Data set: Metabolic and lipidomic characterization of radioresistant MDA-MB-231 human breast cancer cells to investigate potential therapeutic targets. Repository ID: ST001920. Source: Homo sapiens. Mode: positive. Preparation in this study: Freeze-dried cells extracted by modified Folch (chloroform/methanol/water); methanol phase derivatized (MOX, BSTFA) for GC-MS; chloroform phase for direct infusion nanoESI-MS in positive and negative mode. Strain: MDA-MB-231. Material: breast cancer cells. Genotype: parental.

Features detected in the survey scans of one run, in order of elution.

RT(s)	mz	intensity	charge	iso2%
77	680.5	1.7e4	1	-
77	774.1	1.7e4	-	-
77	704.4	1.6e4	-	-
77	686.9	1.6e4	-	-
77	703.7	1.6e4	-	-
77	676.8	1.6e4	1	-
77	780.4	1.6e4	-	-
77	834.9	1.6e4	1	-
77	684.0	1.6e4	-	-
77	686.1	1.6e4	-	-
77	687.7	1.6e4	1	-
77	508.7	3.2e4	-	-
77	733.4	3.1e4	-	-
77	783.4	2.5e4	-	-
77	768.4	2.2e4	1	-
77	1009.8	2.2e4	-	-
77	626.8	2.1e4	-	-
77	509.0	2.0e4	-	-
77	1008.9	1.9e4	-	-
77	747.8	1.8e4	-	-
77	798.8	1.8e4	1	-
77	734.1	1.6e4	-	-
78	761.1	2.7e4	-	-
78	734.5	3.4e4	1	-
78	784.4	3.0e4	1	-
78	805.4	2.6e4	1	-
78	804.7	2.6e4	-	-
78	609.2	2.5e4	-	-
78	720.3	2.4e4	-	-
78	816.6	2.4e4	-	-
78	747.4	2.2e4	1	-
78	579.8	2.1e4	-	-
78	706.5	2.0e4	1	-
78	704.3	2.0e4	1	-
78	822.5	2.0e4	-	-
78	796.9	1.9e4	-	-
78	832.9	1.8e4	-	-
78	833.4	1.7e4	-	-
78	563.0	1.7e4	-	-
78	809.6	1.7e4	-	-
78	808.8	1.7e4	-	-
78	811.7	1.7e4	1	-
78	789.8	1.7e4	-	-
78	748.2	1.7e4	1	-
78	792.6	1.7e4	-	-
78	775.9	1.7e4	1	-
78	747.6	1.7e4	-	-
78	585.2	1.7e4	-	-
78	895.0	1.6e4	-	-
78	607.7	1.6e4	-	-
78	1010.4	3.3e4	-	-
78	818.1	2.8e4	-	-
78	594.9	2.7e4	-	-
78	782.6	2.7e4	1	-
78	1010.1	2.6e4	-	-
78	576.5	2.1e4	-	-
78	508.5	2.0e4	-	-
78	774.7	1.8e4	-	-
78	1035.6	1.8e4	-	-
78	718.4	1.7e4	-	-
78	985.3	1.7e4	1	-
78	775.0	1.7e4	-	-
78	834.8	1.6e4	-	-
78	639.2	1.6e4	-	-
78	776.4	1.6e4	1	-
78	522.6	1.6e4	-	-
78	798.6	1.9e4	-	-
78	683.9	1.6e4	-	-
79	732.1	1.9e4	-	-
80	759.6	3.4e4	-	-
80	610.8	3.0e4	-	-
80	1009.3	2.9e4	-	-
80	594.8	2.8e4	-	-
80	576.2	2.6e4	-	-
80	1014.3	2.4e4	-	-
80	759.2	2.2e4	-	-
80	821.5	2.2e4	1	-
80	782.4	2.1e4	-	-
80	832.9	2.0e4	1	-
80	816.3	1.9e4	-	-
80	816.9	1.9e4	-	-
80	796.7	1.8e4	1	-
80	799.4	1.7e4	-	-
80	795.4	1.7e4	-	-
80	676.0	1.7e4	-	-
80	758.0	1.7e4	-	-
80	814.5	1.6e4	-	-
80	749.4	1.6e4	-	-
80	819.9	3.5e4	-	-
80	594.6	3.3e4	1	-
80	823.9	2.9e4	-	-
80	785.3	2.7e4	-	-
80	578.1	2.6e4	-	-
80	789.0	2.6e4	-	-
80	594.1	2.6e4	-	-
80	610.6	2.4e4	-	-
80	814.8	2.1e4	-	-
80	585.2	2.0e4	-	-
80	783.6	1.9e4	-	-
80	794.3	1.9e4	-	-
80	833.6	1.9e4	-	-
80	532.3	1.8e4	1	-
80	985.6	1.8e4	-	-
80	642.5	1.8e4	1	-
80	624.9	1.8e4	-	-
80	810.4	1.7e4	1	-
80	833.3	1.7e4	-	-
80	825.9	1.6e4	1	-
80	834.0	1.6e4	-	-
80	645.0	1.6e4	1	-
80	843.1	1.6e4	-	-
80	761.8	3.1e4	-	-
80	1009.1	3.3e4	-	-
80	784.5	2.9e4	-	-
80	578.9	2.8e4	1	-
80	808.5	2.3e4	-	-
80	611.8	2.2e4	-	-
80	784.3	2.1e4	-	-
80	576.7	2.0e4	-	-
80	684.7	1.8e4	-	-
80	1014.8	1.8e4	-	-
80	704.5	1.8e4	-	-
80	835.1	1.8e4	1	-
80	783.0	1.8e4	-	-
80	815.1	1.7e4	-	-
80	622.9	1.7e4	-	-
80	598.8	1.6e4	-	-
80	720.4	2.5e4	1	-
80	799.1	1.9e4	-	-
80	799.6	1.9e4	-	-
80	627.1	1.8e4	-	-
80	606.9	1.6e4	-	-
80	796.5	1.6e4	-	-
80	790.4	1.6e4	-	-
80	784.8	3.2e4	-	-
80	758.7	2.7e4	-	-
80	532.1	2.5e4	1	-
80	592.7	2.3e4	-	-
80	718.5	2.3e4	-	-
80	593.0	2.1e4	-	-
80	895.5	2.1e4	1	-
80	595.6	2.0e4	-	-
80	768.5	1.9e4	-	-
80	676.8	1.6e4	-	-
80	832.5	1.6e4	-	-
80	1013.6	3.2e4	1	-
80	609.0	3.2e4	-	-
80	818.5	3.1e4	-	-
80	746.6	2.6e4	1	-
80	609.4	2.4e4	-	-
80	563.4	2.4e4	1	-
80	613.1	2.1e4	-	-
80	626.5	2.0e4	-	-
80	824.5	1.9e4	-	-
80	832.2	1.6e4	-	-
80	680.3	1.6e4	-	-
80	797.6	1.6e4	-	-
80	895.0	1.6e4	-	-
81	1009.5	3.0e4	-	-
81	794.5	1.6e4	-	-
81	785.9	3.4e4	-	-
81	758.9	2.8e4	-	-
81	641.0	2.0e4	-	-
81	706.6	1.7e4	-	-
81	815.7	1.6e4	-	-
81	735.6	1.8e4	-	-
81	579.2	2.4e4	1	-
81	592.1	2.1e4	-	-
81	795.5	1.6e4	-	-
81	789.4	2.8e4	-	-
81	790.0	2.8e4	1	-
81	805.8	2.1e4	-	-
82	633.0	3.5e4	1	-
82	613.1	3.5e4	-	-
82	616.0	3.3e4	-	-
82	808.6	3.3e4	-	-
82	824.5	3.3e4	1	-
82	785.5	3.3e4	-	-
82	593.3	3.2e4	-	-
82	594.2	3.1e4	-	-
82	824.1	3.1e4	1	-
82	614.4	3.0e4	-	-
82	607.7	3.0e4	-	-
82	617.4	2.9e4	-	-
82	585.2	2.9e4	1	-
82	633.4	2.9e4	-	-
82	758.5	2.9e4	-	-
82	593.7	2.8e4	-	-
82	734.6	2.7e4	-	-
82	600.2	2.7e4	-	-
82	584.9	2.6e4	1	-
82	627.3	2.5e4	-	-
82	592.3	2.5e4	-	-
82	817.2	2.5e4	-	-
82	832.8	2.5e4	-	-
82	576.1	2.5e4	-	-
82	647.2	2.4e4	-	-
82	585.4	2.4e4	1	-
82	625.0	2.4e4	-	-
82	644.8	2.4e4	-	-
82	648.8	2.3e4	1	-
82	596.4	2.3e4	-	-
82	821.1	2.3e4	-	-
82	817.5	2.3e4	-	-
82	799.8	2.2e4	-	-
82	838.3	2.2e4	-	-
82	598.1	2.2e4	-	-
82	821.9	2.2e4	-	-
82	532.3	2.1e4	-	-
82	606.5	2.1e4	-	-
82	624.8	2.1e4	-	-
82	838.5	2.0e4	-	-
82	796.9	2.0e4	-	-
82	597.6	2.0e4	-	-
82	816.1	2.0e4	-	-
82	580.8	1.9e4	-	-
82	629.1	1.9e4	-	-
82	625.7	1.8e4	-	-
82	768.5	1.8e4	-	-
82	677.4	1.8e4	-	-
82	645.1	1.8e4	-	-
82	629.4	1.8e4	-	-
82	1087.3	1.7e4	-	-
82	597.0	1.7e4	-	-
82	687.3	1.6e4	-	-
82	796.5	1.6e4	-	-
82	707.8	1.6e4	-	-
82	587.2	1.6e4	-	-
82	798.5	1.6e4	-	-
82	575.6	1.6e4	-	-
82	769.4	1.6e4	-	-
82	769.7	1.6e4	-	-
82	578.7	3.5e4	-	-
82	610.2	3.4e4	-	-
82	823.1	3.3e4	-	-
82	609.1	3.2e4	-	-
82	818.1	3.2e4	-	-
82	609.8	3.2e4	-	-
82	718.6	3.2e4	-	-
82	599.0	3.1e4	-	-
82	593.9	3.1e4	-	-
82	784.7	3.0e4	-	-
82	632.3	2.9e4	-	-
82	617.1	2.9e4	1	-
82	632.7	2.8e4	1	-
82	720.5	2.7e4	-	-
82	680.0	2.7e4	1	-
82	577.0	2.6e4	-	-
82	820.5	2.5e4	-	-
82	626.5	2.5e4	-	-
82	576.7	2.4e4	-	-
82	704.4	2.4e4	-	-
82	1035.5	2.4e4	-	-
82	628.7	2.4e4	1	-
82	599.3	2.3e4	-	-
82	623.4	2.3e4	-	-
82	628.3	2.3e4	1	-
82	608.1	2.3e4	-	-
82	642.8	2.3e4	-	-
82	614.2	2.3e4	-	-
82	647.6	2.2e4	-	-
82	630.6	2.1e4	-	-
82	815.4	2.1e4	-	-
82	685.2	2.1e4	-	-
82	605.4	2.0e4	-	-
82	677.0	2.0e4	-	-
82	790.4	2.0e4	-	-
82	607.3	2.0e4	-	-
82	828.4	2.0e4	-	-
82	646.2	1.9e4	-	-
82	810.1	1.9e4	-	-
82	606.3	1.9e4	-	-
82	808.3	1.9e4	-	-
82	613.6	1.9e4	-	-
82	816.7	1.9e4	-	-
82	1041.4	1.9e4	1	-
82	810.3	1.9e4	-	-
82	754.6	1.9e4	-	-
82	1071.8	1.9e4	-	-
82	599.5	1.9e4	-	-
82	641.1	1.8e4	-	-
82	522.4	1.8e4	-	-
82	758.0	1.8e4	-	-
82	622.8	1.8e4	-	-
82	703.6	1.8e4	-	-
82	566.8	1.8e4	-	-
82	1055.1	1.7e4	-	-
82	629.9	1.7e4	-	-
82	829.3	1.7e4	-	-
82	842.4	1.7e4	-	-
82	623.8	1.7e4	-	-
82	799.1	1.7e4	-	-
82	797.7	1.6e4	-	-
82	836.5	1.6e4	-	-
82	624.2	1.6e4	-	-
82	631.4	1.6e4	-	-
82	597.2	1.6e4	-	-
82	577.6	1.6e4	-	-
82	504.7	1.6e4	-	-
82	780.6	1.6e4	-	-
82	774.5	1.6e4	-	-
82	1056.6	1.6e4	1	-
82	606.9	1.6e4	-	-
82	584.6	1.6e4	-	-
86	562.8	2.9e4	-	-
86	613.4	2.7e4	-	-
86	616.2	2.5e4	-	-
86	612.8	2.4e4	-	-
86	616.9	2.3e4	1	-
86	633.1	2.2e4	-	-
86	622.2	2.1e4	-	-
86	630.6	2.1e4	-	-
86	628.9	2.1e4	1	-
86	686.4	2.0e4	-	-
86	600.7	2.0e4	-	-
86	598.4	1.9e4	-	-
86	615.8	1.9e4	-	-
86	564.0	1.9e4	-	-
86	684.0	1.9e4	-	-
86	718.5	1.8e4	-	-
86	632.8	1.8e4	-	-
86	632.5	1.7e4	-	-
86	583.0	1.7e4	-	-
86	594.1	2.9e4	-	-
86	578.4	2.8e4	-	-
86	595.3	2.7e4	-	-
86	626.6	2.5e4	-	-
86	770.7	2.1e4	-	-
86	612.4	2.0e4	-	-
86	590.6	2.0e4	-	-
86	747.7	1.9e4	-	-
86	824.0	1.8e4	-	-
86	623.9	1.8e4	-	-
86	704.2	1.8e4	-	-
86	815.4	1.7e4	-	-
86	812.6	1.7e4	1	-
86	1035.9	1.6e4	-	-
86	1036.5	1.6e4	-	-
86	563.1	3.5e4	-	-
86	615.0	2.4e4	-	-
86	576.7	2.4e4	-	-
86	608.0	2.2e4	-	-
86	670.6	2.1e4	-	-
86	624.7	2.1e4	-	-
86	825.0	2.1e4	-	-
86	1035.3	2.0e4	-	-
86	584.8	2.0e4	-	-
86	782.4	1.9e4	-	-
86	628.0	1.9e4	-	-
86	614.5	1.8e4	-	-
86	576.0	1.8e4	-	-
86	703.2	1.7e4	-	-
86	1014.8	1.7e4	-	-
86	629.1	1.7e4	-	-
86	720.0	1.7e4	-	-
86	600.3	1.7e4	-	-
86	813.1	1.6e4	-	-
86	657.0	1.6e4	-	-
87	608.6	2.6e4	-	-
87	823.1	2.5e4	-	-
87	817.4	2.3e4	-	-
87	773.3	2.2e4	-	-
87	706.5	2.1e4	-	-
87	616.5	1.9e4	-	-
87	575.6	1.9e4	-	-
87	685.6	1.7e4	-	-
87	685.0	1.6e4	-	-
87	823.4	2.4e4	1	-
87	822.9	2.1e4	-	-
87	815.6	1.8e4	-	-
87	1013.6	3.2e4	-	-
87	758.4	3.2e4	-	-
87	785.0	2.9e4	-	-
87	610.5	2.8e4	-	-
87	613.0	2.6e4	-	-
87	810.5	2.5e4	-	-
87	796.6	2.4e4	-	-
87	617.1	2.2e4	-	-
87	593.5	2.2e4	-	-
87	627.3	2.1e4	-	-
87	831.7	2.0e4	1	-
87	625.3	1.9e4	-	-
87	824.1	1.9e4	-	-
87	816.4	1.9e4	-	-
87	808.3	1.8e4	-	-
87	638.7	1.8e4	-	-
87	1027.9	1.8e4	-	-
87	1042.6	1.8e4	1	-
87	598.6	1.8e4	-	-
87	757.8	1.7e4	-	-
87	504.5	1.6e4	-	-
87	630.9	1.6e4	-	-
87	800.2	3.4e4	-	-
87	720.4	2.9e4	1	-
87	1009.9	2.5e4	-	-
87	895.4	2.3e4	-	-
87	1014.3	2.3e4	1	-
87	625.0	2.2e4	-	-
87	595.9	2.1e4	-	-
87	789.6	2.1e4	-	-
